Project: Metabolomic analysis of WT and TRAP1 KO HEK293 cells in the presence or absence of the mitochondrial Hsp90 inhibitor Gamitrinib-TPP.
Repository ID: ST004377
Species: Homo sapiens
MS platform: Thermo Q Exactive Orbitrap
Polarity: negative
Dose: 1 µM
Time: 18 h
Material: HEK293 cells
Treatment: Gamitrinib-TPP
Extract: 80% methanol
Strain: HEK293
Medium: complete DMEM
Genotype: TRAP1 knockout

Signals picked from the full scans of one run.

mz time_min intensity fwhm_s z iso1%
141.012 17.51 3.7e4 17 - -
503.015 17.54 3.4e4 18 - -
152.047 17.54 2.7e4 169 - -
501.018 17.56 3.2e4 17 - -
119.039 17.56 2.8e4 22 - -
579.994 17.56 2.8e4 21 - -
260.910 17.58 2.9e4 75 - -
150.056 17.60 2.4e4 155 - -
254.883 17.62 3.2e4 89 - -
76.970 17.62 3.0e4 21 - -
494.867 17.65 3.1e4 107 - -
356.910 17.65 2.8e4 151 - -
144.981 17.65 2.6e4 55 - -
159.103 17.67 2.8e4 296 - -
466.869 17.67 2.4e4 11 - -
236.911 17.69 3.1e4 89 - -
156.944 17.69 2.6e4 91 - -
172.965 17.69 2.4e4 18 - -
282.958 17.71 1.7e5 242 - -
338.897 17.71 4.6e4 118 - -
360.935 17.71 3.8e4 155 - -
416.876 17.71 2.5e4 50 - -
446.964 17.73 4.3e4 85 - -
114.936 17.73 3.6e4 180 - -
276.932 17.76 6.9e4 194 - -
141.011 17.76 4.1e4 36 - -
166.054 17.78 3.8e4 82 - -
119.039 17.78 2.6e4 24 - -
330.902 17.82 3.1e5 74 1 15
312.891 17.82 2.7e5 82 - -
408.879 17.82 6.4e4 70 - -
492.654 17.82 6.2e4 17 2 60
426.890 17.82 5.4e4 71 - -
313.891 17.82 4.7e4 78 - -
135.032 17.82 3.8e4 21 - -
430.836 17.84 3.1e4 82 - -
314.888 17.84 2.8e4 81 - -
183.103 17.84 2.4e4 13 - -
470.895 17.87 4.1e4 104 - -
200.912 17.89 2.8e4 82 - -
156.042 17.89 2.7e4 70 - -
339.200 17.89 2.6e4 79 - -
240.871 17.89 2.5e4 42 - -
348.912 17.91 1.3e5 75 - -
172.966 17.91 3.0e4 21 - -
293.891 17.91 2.7e4 86 - -
186.518 17.95 4.9e4 81 - -
224.024 17.95 2.5e4 104 - -
167.957 17.95 2.4e4 13 - -
184.938 17.98 9.9e4 86 - -
412.863 17.98 3.5e4 106 - -
205.072 17.98 2.5e4 85 - -
254.929 17.98 2.4e4 61 - -
332.899 18.00 3.3e4 70 - -
336.899 18.04 2.4e5 143 1 23
196.976 18.04 7.2e4 20 - -
155.009 18.04 3.3e4 42 - -
119.039 18.04 2.7e4 57 - -
198.955 18.06 3.6e4 176 - -
76.970 18.09 3.2e4 70 - -
95.980 18.09 2.6e4 62 - -
136.936 18.09 2.4e4 54 - -
312.900 18.11 3.1e4 81 - -
314.928 18.13 3.0e4 115 - -
258.921 18.15 6.0e4 161 - -
302.001 18.15 4.4e4 81 - -
125.044 18.15 2.4e4 54 - -
390.869 18.17 5.6e4 73 - -
371.869 18.17 3.1e4 87 - -
172.966 18.17 2.9e4 16 - -
358.904 18.17 2.7e4 21 - -
113.989 18.17 2.7e4 42 - -
284.268 18.17 2.6e4 88 - -
173.057 18.17 2.4e4 21 - -
391.022 18.20 5.7e4 219 - -
124.052 18.20 3.0e4 175 - -
172.970 18.22 2.7e4 130 - -
294.880 18.24 3.3e4 74 - -
307.080 18.24 3.0e4 89 - -
411.090 18.24 2.6e4 83 - -
164.952 18.24 2.6e4 67 - -
254.921 18.26 7.3e4 77 - -
335.903 18.26 6.0e4 141 - -
336.964 18.26 4.1e4 133 - -
154.997 18.26 3.1e4 79 - -
71.014 18.26 2.6e4 95 - -
418.902 18.28 3.9e4 91 - -
312.823 18.28 2.5e4 106 - -
414.876 18.31 5.7e4 83 1 41
154.995 18.31 3.5e4 336 - -
187.516 18.31 2.5e4 46 - -
76.970 18.35 3.0e4 22 - -
154.948 18.44 3.3e5 9 - -
434.928 18.44 3.2e4 91 - -
408.902 18.46 6.4e4 78 - -
124.992 18.46 5.1e4 102 - -
172.950 18.48 3.5e4 90 - -
330.922 18.48 2.4e4 67 - -
340.924 18.51 5.4e4 104 - -
430.874 18.51 4.9e4 115 - -
138.988 18.51 3.3e4 263 - -
202.026 18.51 2.5e4 73 - -
196.971 18.53 2.5e4 61 - -
110.940 18.55 5.7e4 70 - -
141.023 18.55 3.9e4 17 - -
119.040 18.55 2.9e4 48 - -
103.004 18.55 2.5e4 32 - -
137.941 18.57 2.0e5 83 - -
269.942 18.57 1.4e5 89 - -
292.892 18.57 1.3e5 87 - -
254.961 18.57 1.3e5 207 - -
234.922 18.57 6.6e4 82 - -
474.843 18.57 6.1e4 65 - -
162.956 18.57 6.1e4 78 - -
562.860 18.57 5.0e4 75 - -
186.934 18.57 4.1e4 86 - -
139.938 18.57 3.1e4 82 - -
293.946 18.57 2.6e4 34 - -
114.936 18.57 2.5e4 78 - -
252.884 18.57 2.5e4 36 - -
174.955 18.59 3.1e5 216 - -
310.902 18.59 2.6e5 87 - -
286.912 18.59 2.1e5 82 - -
292.946 18.59 1.4e5 89 - -
370.869 18.59 1.1e5 87 - -
234.976 18.59 8.2e4 87 - -
311.902 18.59 6.1e4 75 - -
396.865 18.59 4.9e4 82 - -
486.877 18.59 3.4e4 57 - -
154.948 18.62 3.5e5 12 - -
111.031 18.62 2.5e4 87 - -
172.951 18.64 3.7e4 15 - -
484.880 18.66 1.5e5 81 - -
218.964 18.66 4.0e4 188 - -
347.919 18.68 4.2e4 85 - -
388.892 18.70 7.6e4 102 - -
135.032 18.70 3.4e4 52 - -
137.004 18.73 1.4e5 142 - -
141.012 18.73 4.8e4 57 - -
485.880 18.73 4.2e4 82 - -
220.945 18.73 2.5e4 91 - -
89.022 18.73 2.5e4 24 - -
328.925 18.79 1.5e5 125 - -
155.009 18.79 3.0e4 20 - -
144.981 18.79 2.4e4 58 - -
557.177 18.81 7.6e4 16 2 59
466.870 18.81 2.9e4 66 - -
154.948 18.84 3.7e5 8 - -
181.010 18.84 1.5e5 225 - -
233.978 18.84 1.1e5 94 - -
141.023 18.84 4.2e4 15 - -
449.105 18.84 3.5e4 16 - -
172.966 18.84 3.4e4 20 - -
120.035 18.86 1.5e5 371 - -
288.909 18.86 9.4e4 83 - -
142.996 18.86 6.4e4 234 - -
534.888 18.86 3.7e4 100 - -
252.884 18.86 2.7e4 9 - -
212.929 18.86 2.6e4 85 - -
256.992 18.88 2.5e5 162 - -
287.912 18.88 3.2e4 28 - -
364.889 18.88 2.9e4 44 - -
136.943 18.88 2.7e4 73 - -
124.040 18.90 2.0e5 361 - -
233.924 18.90 9.4e4 89 - -
488.906 18.90 6.3e4 85 - -
143.021 18.90 6.3e4 291 - -
250.948 18.90 6.0e4 102 - -
328.985 18.90 4.6e4 86 - -
452.939 18.90 2.9e4 90 - -
207.009 18.90 2.7e4 94 - -
159.030 18.90 2.5e4 79 - -
214.981 18.92 1.1e5 154 - -
286.974 18.92 3.2e4 123 - -
329.925 18.92 3.0e4 83 - -
283.029 18.95 3.2e4 126 - -
512.877 18.95 2.9e4 81 - -
469.029 18.95 2.4e4 40 - -
246.981 18.97 1.1e5 121 - -
364.961 18.97 9.8e4 150 - -
292.959 18.97 8.5e4 106 - -
345.016 18.97 4.6e4 92 - -
118.970 18.97 4.5e4 153 - -
102.020 19.75 4.3e4 4 - -
114.020 19.75 4.2e4 4 - -
182.964 19.75 3.4e4 4 - -
128.036 19.75 3.0e4 4 - -
90.020 19.75 2.6e4 4 - -
141.017 19.84 2.0e5 7 - -
155.002 19.86 9.3e4 6 - -
146.966 19.86 9.1e4 6 - -
94.981 19.86 8.4e4 6 - -
119.035 19.86 4.7e4 6 - -
165.986 19.93 7.1e4 6 - -
114.020 19.93 6.7e4 6 - -
175.025 19.93 4.7e4 6 - -
85.004 19.93 3.7e4 7 - -
116.035 19.93 3.7e4 4 - -
139.001 19.93 2.7e4 12 - -
75.009 19.95 4.2e5 7 - -
